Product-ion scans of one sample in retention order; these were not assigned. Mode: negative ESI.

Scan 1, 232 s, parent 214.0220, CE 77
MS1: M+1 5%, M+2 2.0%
Ion m/z: 135.2788,57.4768,68.0455,195.7480
intensity: 1.00,0.99,0.98,0.97

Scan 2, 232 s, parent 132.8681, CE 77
Ion m/z: 132.8681,65.0146,91.9867
intensity: 1.00,0.03,0.03

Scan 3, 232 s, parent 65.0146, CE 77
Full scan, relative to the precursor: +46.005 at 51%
Ion m/z: 65.0146,42.4753
intensity: 1.00,0.03

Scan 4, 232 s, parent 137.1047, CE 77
Ion m/z: 137.1049,111.9987,93.8614,47.0314
intensity: 1.00,0.06,0.06,0.06

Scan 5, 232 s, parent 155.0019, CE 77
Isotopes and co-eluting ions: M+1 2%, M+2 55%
Ion m/z: 50.1510,72.9653,68.6206,90.3484
intensity: 1.00,0.94,0.88,0.82

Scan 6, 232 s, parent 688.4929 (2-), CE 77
Ion m/z: 253.2174,255.2330,281.2482
intensity: 1.00,0.38,0.06

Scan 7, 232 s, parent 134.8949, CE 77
Ion m/z: 134.8949,99.9259,61.0634
intensity: 1.00,0.10,0.04

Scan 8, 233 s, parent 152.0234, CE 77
Ion m/z: 109.0245,41.9986,108.0206,43.0021,65.9990,67.0021,42.9958
intensity: 1.00,0.76,0.38,0.13,0.11,0.09,0.07

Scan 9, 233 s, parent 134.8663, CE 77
Ion m/z: 134.8657,99.9260,101.0668
intensity: 1.00,0.11,0.02

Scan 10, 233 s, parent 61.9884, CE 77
Ion m/z: 61.9885,45.9935
intensity: 1.00,0.06

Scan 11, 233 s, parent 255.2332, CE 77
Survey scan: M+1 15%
Ion m/z: 255.2332,208.9552
intensity: 1.00,0.01

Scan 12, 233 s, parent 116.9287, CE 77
Ion m/z: 116.9287,99.9259,59.0140,42.9263,80.0614
intensity: 1.00,0.38,0.16,0.04,0.04

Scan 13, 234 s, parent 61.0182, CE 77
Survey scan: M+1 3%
Ion m/z: 61.0182
intensity: 1.00

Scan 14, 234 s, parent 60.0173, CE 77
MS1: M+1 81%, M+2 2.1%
Ion m/z: 60.0173
intensity: 1.00

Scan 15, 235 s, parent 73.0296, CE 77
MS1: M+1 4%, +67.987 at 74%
Ion m/z: 73.0296
intensity: 1.00

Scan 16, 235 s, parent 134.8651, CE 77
Ion m/z: 134.8656,99.9257,40.0409
intensity: 1.00,0.07,0.02

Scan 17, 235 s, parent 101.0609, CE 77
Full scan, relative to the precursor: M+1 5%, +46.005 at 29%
Ion m/z: 101.0612,45.3889
intensity: 1.00,0.10

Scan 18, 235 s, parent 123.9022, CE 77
Ion m/z: 123.9023,82.0413,61.8910,66.0036,52.9723,74.9547
intensity: 1.00,0.10,0.09,0.08,0.08,0.08

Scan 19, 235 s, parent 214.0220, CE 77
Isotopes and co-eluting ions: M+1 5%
Ion m/z: 65.5124,160.1145
intensity: 1.00,0.91

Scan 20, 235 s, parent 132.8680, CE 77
Ion m/z: 132.8681,45.6051,77.2992,50.6669,126.1218,43.4661,48.8945,130.6127,64.7660,69.8339,71.3985,43.2843,103.7143,61.4685,77.8381
intensity: 1.00,0.02,0.02,0.02,0.02,0.02,0.02,0.02,0.02,0.02,0.02,0.02,0.02,0.02,0.02

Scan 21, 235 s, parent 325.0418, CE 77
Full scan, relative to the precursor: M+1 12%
Ion m/z: 151.0263,79.9574,183.0125,242.9748,132.9845,151.9413,88.0403,126.8292
intensity: 1.00,0.10,0.09,0.06,0.05,0.05,0.05,0.05

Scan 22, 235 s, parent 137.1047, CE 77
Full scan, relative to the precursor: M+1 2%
Ion m/z: 137.1048,58.2662
intensity: 1.00,0.04

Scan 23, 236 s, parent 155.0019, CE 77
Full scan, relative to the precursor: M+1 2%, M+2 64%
Ion m/z: 137.8912,45.1425
intensity: 1.00,0.82

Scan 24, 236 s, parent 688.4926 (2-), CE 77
Ion m/z: 253.2174,255.2329,281.2486
intensity: 1.00,0.34,0.06

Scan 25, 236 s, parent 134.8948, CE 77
Ion m/z: 134.8948,99.9258
intensity: 1.00,0.14

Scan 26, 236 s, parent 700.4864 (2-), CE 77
Ion m/z: 253.2178,281.2484,255.2348,152.9960,243.6154,267.2322,596.9179,197.9217
intensity: 1.00,0.98,0.51,0.25,0.22,0.21,0.20,0.19

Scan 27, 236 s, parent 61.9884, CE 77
Ion m/z: 61.9885,45.9935
intensity: 1.00,0.07

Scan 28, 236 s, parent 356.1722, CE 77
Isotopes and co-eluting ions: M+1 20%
Ion m/z: 187.5617,180.2002,81.6324,97.1421,75.5606,143.5383,97.2478,55.7374
intensity: 1.00,0.99,0.94,0.87,0.87,0.85,0.83,0.83

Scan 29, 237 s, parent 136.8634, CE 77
Ion m/z: 136.8629,99.9255
intensity: 1.00,0.05

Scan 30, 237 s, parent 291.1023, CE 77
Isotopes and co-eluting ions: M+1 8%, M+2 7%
Ion m/z: 74.0249,247.0770,132.1208,154.9650,182.0920
intensity: 1.00,0.58,0.41,0.39,0.34

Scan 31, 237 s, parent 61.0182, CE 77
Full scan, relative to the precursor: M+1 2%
Ion m/z: 61.0182
intensity: 1.00

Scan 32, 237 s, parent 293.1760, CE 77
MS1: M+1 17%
Ion m/z: 221.1549,236.1057,220.1470,192.1165,71.0141,293.1783,96.9604,193.1605,218.0964,274.8816,148.0531
intensity: 1.00,0.62,0.55,0.06,0.06,0.04,0.04,0.03,0.03,0.03,0.03

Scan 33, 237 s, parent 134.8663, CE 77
Ion m/z: 134.8657,99.9260,51.9850
intensity: 1.00,0.07,0.01

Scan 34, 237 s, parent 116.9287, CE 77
Ion m/z: 116.9288,99.9260,59.0140
intensity: 1.00,0.38,0.23

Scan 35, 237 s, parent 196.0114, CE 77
Ion m/z: 196.0112,153.0058,177.8962,82.9020,88.1098
intensity: 1.00,0.61,0.33,0.22,0.19

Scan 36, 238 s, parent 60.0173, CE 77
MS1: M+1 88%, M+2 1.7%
Ion m/z: 60.0173
intensity: 1.00

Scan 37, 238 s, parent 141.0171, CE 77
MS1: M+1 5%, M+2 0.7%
Ion m/z: 59.0139
intensity: 1.00

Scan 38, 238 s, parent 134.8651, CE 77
Ion m/z: 134.8657,99.9260,92.0257
intensity: 1.00,0.08,0.02

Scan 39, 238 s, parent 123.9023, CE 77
Ion m/z: 123.9022,41.0147,55.6656,41.8817,89.8535,69.1731,70.7371,78.6076
intensity: 1.00,0.22,0.08,0.08,0.08,0.07,0.07,0.07

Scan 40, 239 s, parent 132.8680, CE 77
Ion m/z: 132.8681,61.9485,84.9937
intensity: 1.00,0.02,0.02

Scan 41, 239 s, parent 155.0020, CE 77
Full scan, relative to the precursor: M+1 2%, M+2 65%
Ion m/z: 110.4853,110.2029
intensity: 1.00,0.88

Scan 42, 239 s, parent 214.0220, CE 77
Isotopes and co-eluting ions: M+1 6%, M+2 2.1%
Ion m/z: 96.8941,94.1055,95.1187,53.0677,83.0567,93.8825
intensity: 1.00,0.95,0.94,0.93,0.88,0.88

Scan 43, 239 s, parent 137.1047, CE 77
Ion m/z: 137.1048,99.9260
intensity: 1.00,0.04

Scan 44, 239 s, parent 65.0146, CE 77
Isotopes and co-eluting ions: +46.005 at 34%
Ion m/z: 65.0146,65.1197
intensity: 1.00,0.03

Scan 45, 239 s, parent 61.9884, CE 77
Ion m/z: 61.9885,45.9935
intensity: 1.00,0.06

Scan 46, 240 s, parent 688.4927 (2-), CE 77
Ion m/z: 253.2173,255.2330,281.2491,253.1831
intensity: 1.00,0.42,0.06,0.03

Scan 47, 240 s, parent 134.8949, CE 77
Ion m/z: 134.8948,99.9261,87.9259
intensity: 1.00,0.14,0.04

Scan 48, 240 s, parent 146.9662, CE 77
Ion m/z: 61.9885,71.0504,45.9935
intensity: 1.00,0.17,0.05

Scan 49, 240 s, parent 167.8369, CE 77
Ion m/z: 132.8680,167.8370,131.0089,57.9065
intensity: 1.00,0.24,0.16,0.14

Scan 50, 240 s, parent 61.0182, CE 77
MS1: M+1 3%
Ion m/z: 61.0182
intensity: 1.00

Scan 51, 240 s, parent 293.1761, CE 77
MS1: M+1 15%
Ion m/z: 221.1549,236.1056,220.1471,192.1157,71.0140,293.1797,96.9602,274.8823
intensity: 1.00,0.59,0.52,0.10,0.06,0.06,0.05,0.04

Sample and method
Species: Escherichia coli
MS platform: Thermo Orbitrap Exploris 240
Strain: clinical isolate
Time: 0 h
Material: bacterial cell pellet
Dose: 4x MIC
Study: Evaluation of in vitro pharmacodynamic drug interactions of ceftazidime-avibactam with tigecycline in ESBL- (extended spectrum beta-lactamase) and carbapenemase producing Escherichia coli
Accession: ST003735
